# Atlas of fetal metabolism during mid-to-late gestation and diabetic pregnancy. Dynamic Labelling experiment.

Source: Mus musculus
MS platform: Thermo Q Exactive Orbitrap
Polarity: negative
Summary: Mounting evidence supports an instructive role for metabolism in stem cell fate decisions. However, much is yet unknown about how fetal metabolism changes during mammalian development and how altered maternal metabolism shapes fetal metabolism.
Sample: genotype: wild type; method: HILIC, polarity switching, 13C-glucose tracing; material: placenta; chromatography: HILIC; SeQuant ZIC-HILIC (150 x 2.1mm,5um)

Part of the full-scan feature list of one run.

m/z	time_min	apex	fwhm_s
641.9191	9.40	2.6e4	13
144.0652	9.40	2.1e4	16
174.0395	9.40	1.9e4	16
281.2478	9.40	1.8e4	319
328.9362	9.45	1.9e5	22
75.0074	9.45	1.5e5	49
390.9534	9.45	1.4e5	23
187.1076	9.45	8.4e4	19
427.0245	9.45	7.6e4	22
497.0533	9.45	6.8e4	13
565.9533	9.45	5.8e4	19
449.0327	9.45	5.7e4	19
647.9281	9.45	5.5e4	19
383.1183	9.45	5.2e4	22
444.0900	9.45	4.9e4	16
300.0482	9.45	4.8e4	22
346.9466	9.45	4.6e4	26
351.0365	9.45	4.4e4	29
645.9193	9.45	4.4e4	16
782.9814	9.45	4.0e4	16
505.0393	9.45	3.6e4	13
543.9426	9.45	3.0e4	19
256.9516	9.45	2.9e4	23
74.0252	9.45	2.2e4	13
126.4975	9.45	2.0e4	16
513.9724	9.45	1.9e4	13
425.1289	9.45	1.8e4	16
84.8002	9.45	1.7e4	16
183.1014	9.45	1.5e4	19
319.0427	9.50	1.8e5	33
240.5465	9.50	1.0e5	19
310.9875	9.50	1.0e5	33
111.0186	9.50	9.8e4	26
522.0399	9.50	9.5e4	23
73.9137	9.50	9.3e4	19
270.0282	9.50	8.5e4	26
182.0116	9.50	7.4e4	26
453.0190	9.50	7.3e4	19
605.1914	9.50	7.1e4	29
687.1944	9.50	6.5e4	23
587.1806	9.50	6.1e4	22
195.9816	9.50	5.6e4	16
806.2316	9.50	5.3e4	22
141.2625	9.50	4.3e4	16
224.0223	9.50	4.3e4	22
157.0104	9.50	4.1e4	36
505.9556	9.50	3.5e4	16
73.9128	9.50	3.4e4	22
583.9644	9.50	3.4e4	13
883.1479	9.50	3.4e4	22
549.9508	9.50	3.3e4	22
135.0353	9.50	3.2e4	39
585.5996	9.50	3.2e4	13
439.0948	9.50	3.2e4	16
389.9570	9.50	3.1e4	13
704.9788	9.50	3.0e4	16
309.9913	9.50	2.7e4	26
221.0656	9.50	2.6e4	16
468.9304	9.50	2.6e4	16
609.9606	9.50	2.4e4	13
443.1392	9.50	2.1e4	16
154.9807	9.50	1.9e4	16
133.9904	9.50	1.8e4	54
170.0810	9.50	1.8e4	22
163.0602	9.50	1.4e4	57
289.1146	9.56	2.0e5	19
106.9794	9.56	1.8e5	22
79.9556	9.56	1.7e5	13
125.0054	9.56	7.4e4	22
203.1025	9.56	6.9e4	16
217.9730	9.56	6.4e4	26
545.1703	9.56	6.4e4	22
323.0274	9.56	6.3e4	26
862.2117	9.56	6.2e4	19
785.1714	9.56	4.1e4	22
580.0764	9.56	3.9e4	23
392.9903	9.56	3.8e4	16
125.0031	9.56	3.7e4	22
615.1287	9.56	3.5e4	13
567.1521	9.56	3.3e4	23
383.9992	9.56	3.0e4	16
182.9956	9.56	2.9e4	48
143.0447	9.56	2.6e4	13
371.9452	9.56	2.6e4	16
602.0592	9.56	2.3e4	16
114.9348	9.56	1.7e4	45
504.0826	9.61	1.0e5	23
669.0196	9.61	7.7e4	19
222.0608	9.61	7.0e4	23
643.0232	9.61	6.8e4	19
706.9861	9.61	6.8e4	19
385.6047	9.61	6.1e4	20
104.0339	9.61	6.0e4	23
329.0204	9.61	5.9e4	20
330.0587	9.61	5.7e4	20
609.0090	9.61	5.5e4	16
262.9930	9.61	4.7e4	19
360.9694	9.61	4.5e4	19
603.0022	9.61	4.5e4	16
271.1040	9.61	4.3e4	13
149.9852	9.61	2.5e4	19
396.0770	9.61	2.5e4	19
176.0551	9.61	2.3e4	26
868.2918	9.61	2.3e4	34
663.0233	9.61	2.2e4	19
573.0315	9.61	1.9e4	16
686.9691	9.61	1.8e4	13
144.1097	9.61	1.6e4	36
536.0669	9.67	1.5e5	20
501.0400	9.67	7.7e4	16
480.9710	9.67	6.8e4	17
230.9958	9.67	5.4e4	29
308.9775	9.67	5.3e4	23
424.9757	9.67	4.8e4	17
176.0187	9.67	4.5e4	23
211.0002	9.67	4.0e4	20
460.0265	9.67	3.8e4	16
767.2440	9.67	3.6e4	33
306.9389	9.67	2.9e4	23
298.0324	9.67	2.1e4	13
105.9345	9.67	2.1e4	20
296.0073	9.72	2.1e5	40
388.9646	9.72	1.2e5	33
393.0067	9.72	1.1e5	24
239.0027	9.72	1.1e5	33
318.9998	9.72	1.0e5	17
384.0316	9.72	9.3e4	20
467.0431	9.72	7.7e4	13
357.0695	9.72	7.2e4	20
622.0786	9.72	6.4e4	13
364.0808	9.72	5.8e4	23
316.9800	9.72	5.6e4	36
482.0082	9.72	5.4e4	16
254.9902	9.72	5.0e4	23
274.8716	9.72	4.0e4	20
440.0267	9.72	3.6e4	13
272.0881	9.72	3.6e4	33
466.9416	9.72	3.6e4	26
387.9685	9.72	3.4e4	30
313.0339	9.72	3.3e4	43
398.9541	9.72	3.2e4	20
238.0063	9.72	2.5e4	30
150.0216	9.72	2.4e4	16
259.0108	9.72	1.9e4	20
252.9236	9.78	1.4e5	27
312.8903	9.78	1.0e5	24
416.9647	9.78	1.0e5	20
387.1068	9.78	1.0e5	24
402.0795	9.78	7.7e4	17
523.0555	9.78	6.5e4	14
195.9048	9.78	6.3e4	34
431.0965	9.78	6.2e4	24
304.0600	9.78	4.5e4	20
325.0704	9.78	4.5e4	27
294.8796	9.78	4.3e4	24
200.9422	9.78	4.0e4	73
470.1087	9.78	3.5e4	17
358.9464	9.78	3.3e4	17
403.1457	9.78	3.1e4	13
600.1272	9.78	3.0e4	14
498.9387	9.78	2.8e4	14
192.9103	9.78	2.8e4	24
175.9452	9.78	2.6e4	76
273.8825	9.78	2.6e4	31
350.8595	9.78	1.7e4	27
94.9761	9.78	1.6e4	54
176.9427	9.78	1.5e4	17
447.0614	9.83	1.8e5	17
378.9802	9.83	1.8e5	20
519.0505	9.83	1.8e5	17
317.0981	9.83	1.6e5	17
199.0001	9.83	1.2e5	24
414.9758	9.83	8.0e4	20
281.0037	9.83	6.2e4	38
138.9788	9.83	5.0e4	20
300.9779	9.83	5.0e4	20
469.0431	9.83	4.2e4	14
541.0324	9.83	4.1e4	14
330.9009	9.83	3.8e4	24
238.9097	9.83	3.4e4	34
545.0378	9.83	3.4e4	14
515.1104	9.83	3.2e4	21
362.9951	9.83	2.8e4	17
235.9122	9.83	2.7e4	24
501.0880	9.83	2.7e4	14
217.9881	9.83	2.5e4	37
440.9722	9.83	2.2e4	14
314.9647	9.83	2.2e4	31
356.8970	9.83	1.8e4	34
278.9198	9.83	1.8e4	38
332.1093	9.83	1.8e4	14
390.8676	9.83	1.7e4	17
331.0708	9.83	1.6e4	34
311.1680	9.83	1.6e4	21
259.9129	9.83	1.5e4	34
250.0382	9.83	1.4e4	14
340.9392	9.89	2.1e5	21
316.0335	9.89	2.1e5	21
370.9775	9.89	1.8e5	17
244.9516	9.89	1.8e5	20
166.9738	9.89	1.3e5	20
254.0333	9.89	7.9e4	24
168.9800	9.89	7.8e4	24
349.0531	9.89	7.8e4	27
260.9094	9.89	5.4e4	44
263.0407	9.89	5.1e4	31
272.0440	9.89	4.5e4	17
160.9607	9.89	4.5e4	14
294.0280	9.89	4.3e4	24
418.9167	9.89	3.7e4	21
324.9179	9.89	3.6e4	21
466.9961	9.89	3.4e4	14
461.0800	9.89	3.3e4	14
284.9100	9.89	3.2e4	27
620.0185	9.89	3.2e4	17
282.9618	9.89	2.8e4	21
212.9537	9.89	2.8e4	14
320.0202	9.89	2.7e4	21
440.0618	9.89	2.6e4	17
260.8916	9.89	2.3e4	34
288.9586	9.95	2.1e5	17
742.0665	9.95	1.5e5	20
201.1346	9.95	1.4e5	17
139.0057	9.95	1.4e5	34
274.1403	9.95	1.1e5	17
306.9074	9.95	7.2e4	20
925.2421	9.95	7.0e4	31
489.0749	9.95	6.6e4	17
444.9132	9.95	6.1e4	17
200.9852	9.95	5.8e4	17
287.9623	9.95	5.7e4	17
392.0758	9.95	5.7e4	17
365.9392	9.95	5.2e4	17
304.9184	9.95	5.2e4	17
934.2697	9.95	4.4e4	17
257.0772	9.95	4.3e4	14
318.0934	9.95	4.2e4	20
286.0125	9.95	4.0e4	44
158.9427	9.95	3.1e4	44
360.8680	9.95	2.3e4	38
149.0079	9.95	2.0e4	24
215.0462	9.95	1.8e4	31
91.9201	9.95	1.6e4	14
295.9655	9.95	1.5e4	17
298.8762	9.95	1.5e4	31
138.0547	9.95	1.4e4	343
184.0603	9.95	1.1e4	21
402.0097	10.01	1.9e5	21
285.0722	10.01	1.9e5	21
209.0292	10.01	1.9e5	38
206.9665	10.01	1.7e5	21
246.0612	10.01	1.2e5	14
297.0696	10.01	9.1e4	20
154.9738	10.01	6.8e4	17
158.0810	10.01	6.8e4	17
304.9437	10.01	6.0e4	21
357.1059	10.01	5.8e4	24
338.8861	10.01	5.4e4	51
118.9972	10.01	5.2e4	38
196.9277	10.01	4.7e4	47
232.9237	10.01	4.4e4	41
326.9255	10.01	4.3e4	21
849.2477	10.01	3.7e4	24
468.9578	10.01	3.6e4	28
228.9489	10.01	3.6e4	21
543.1055	10.01	3.5e4	14
224.9149	10.01	3.4e4	31
228.0503	10.01	3.3e4	14
149.9852	10.01	2.1e4	17
173.9563	10.01	2.1e4	27
406.9011	10.01	1.9e4	28
256.8949	10.01	1.8e4	31
316.0432	10.01	1.8e4	27
947.2243	10.01	1.8e4	17
103.0023	10.01	1.7e4	58
337.0433	10.01	1.5e4	14
408.8897	10.01	1.2e4	17
155.9455	10.01	1.1e4	17
390.9803	10.07	2.0e5	28
330.0223	10.07	1.5e5	20
312.0069	10.07	1.0e5	28
389.9840	10.07	5.3e4	24
332.0201	10.07	5.1e4	17
288.0831	10.07	3.5e4	17
286.0327	10.07	3.3e4	21
681.0711	10.07	3.2e4	14
269.0136	10.07	2.8e4	24
145.0968	10.07	1.9e4	34
236.9207	10.07	1.7e4	27
259.9201	10.07	1.6e4	31
228.9201	10.12	9.5e4	24
168.0054	10.12	6.9e4	17
118.9502	10.12	6.5e4	83
307.1504	10.12	6.2e4	31
233.9775	10.12	6.0e4	17
136.9607	10.12	4.5e4	80
304.0779	10.12	2.8e4	14
380.0144	10.12	1.9e4	21
465.9812	10.12	1.6e4	14
198.9531	10.18	2.0e5	31
289.0671	10.18	1.9e5	17
271.0566	10.18	1.7e5	17
138.9862	10.18	1.6e5	27
110.9686	10.18	1.6e5	17
209.9749	10.18	1.5e5	24
192.9606	10.18	9.6e4	24
338.0655	10.18	9.6e4	17
200.9642	10.18	9.6e4	14
365.9293	10.18	7.3e4	21
208.9457	10.18	4.5e4	14
150.9611	10.18	4.5e4	17
137.9898	10.18	4.0e4	21
929.2971	10.18	3.9e4	34
280.9021	10.18	3.4e4	34
262.9526	10.18	3.1e4	14
298.9129	10.18	3.0e4	38
186.9637	10.18	3.0e4	17
211.9707	10.18	2.9e4	21
216.9332	10.18	2.6e4	14
300.0751	10.18	2.5e4	17
199.9528	10.18	2.3e4	35
134.9718	10.18	2.0e4	31
320.8944	10.18	1.9e4	24
161.9925	10.18	1.9e4	24
188.9382	10.18	1.8e4	20
204.9122	10.18	1.8e4	21
228.9309	10.18	1.6e4	17
286.9235	10.18	1.4e4	14
88.9895	10.18	1.3e4	14
290.9459	10.24	9.4e4	24
236.0225	10.24	9.0e4	21
298.0230	10.24	8.4e4	41
226.0381	10.24	7.7e4	38
197.9567	10.24	5.2e4	31
444.9019	10.24	4.7e4	21
140.9769	10.24	2.5e4	38
191.9642	10.24	2.2e4	21
120.9753	10.24	1.9e4	17
329.0284	10.24	1.4e4	17
289.9483	10.29	1.6e5	24
208.9364	10.29	1.3e5	10
348.9155	10.29	1.2e5	21
216.9176	10.29	1.0e5	17
158.9332	10.29	9.3e4	27
387.0341	10.29	8.6e4	10
269.9421	10.29	8.5e4	21
356.9889	10.29	8.4e4	14
665.0665	10.29	7.8e4	24
314.9452	10.29	5.0e4	14
463.9652	10.29	4.7e4	17
204.9979	10.29	4.6e4	34
114.9830	10.29	4.1e4	21
392.9223	10.29	4.0e4	17
238.8999	10.29	3.9e4	27
271.9378	10.29	3.8e4	21
89.9900	10.29	3.7e4	21
347.9190	10.29	3.2e4	21
332.0298	10.29	3.2e4	17
610.0552	10.29	2.8e4	14
272.9355	10.29	2.1e4	17
304.9342	10.29	2.0e4	17
236.9100	10.29	2.0e4	34
272.9277	10.29	1.4e4	14
176.9252	10.35	1.7e5	10
282.9524	10.35	1.6e5	13
196.9222	10.35	1.4e5	10
308.0473	10.35	1.2e5	27
989.3182	10.35	1.0e5	24
98.9629	10.35	1.0e5	20
218.9434	10.35	9.6e4	23
97.9581	10.35	7.3e4	23
744.0818	10.35	6.9e4	17
348.9017	10.35	6.8e4	23
254.9032	10.35	6.4e4	30
293.5332	10.35	5.5e4	17
336.8578	10.35	5.4e4	10
270.9250	10.35	5.2e4	30
134.9146	10.35	5.2e4	23
371.5370	10.35	4.2e4	17
236.8922	10.35	4.1e4	20
356.8875	10.35	4.0e4	20
278.9104	10.35	3.3e4	20
389.0499	10.35	3.2e4	17
286.0031	10.35	2.7e4	20
156.9256	10.35	2.5e4	17
624.8913	10.35	2.5e4	17
374.8982	10.35	2.4e4	17
296.9210	10.35	2.3e4	17
224.9053	10.35	2.3e4	23
196.9314	10.35	2.1e4	14
138.9693	10.41	1.9e5	20
351.0558	10.41	1.1e5	14
205.0343	10.41	1.1e5	20
504.9420	10.41	1.1e5	27
148.9631	10.41	9.4e4	14
96.9560	10.41	6.4e4	17
602.9093	10.41	4.7e4	17
125.8989	10.41	2.5e4	54
179.0337	10.41	2.1e4	31
614.2382	10.41	2.1e4	14
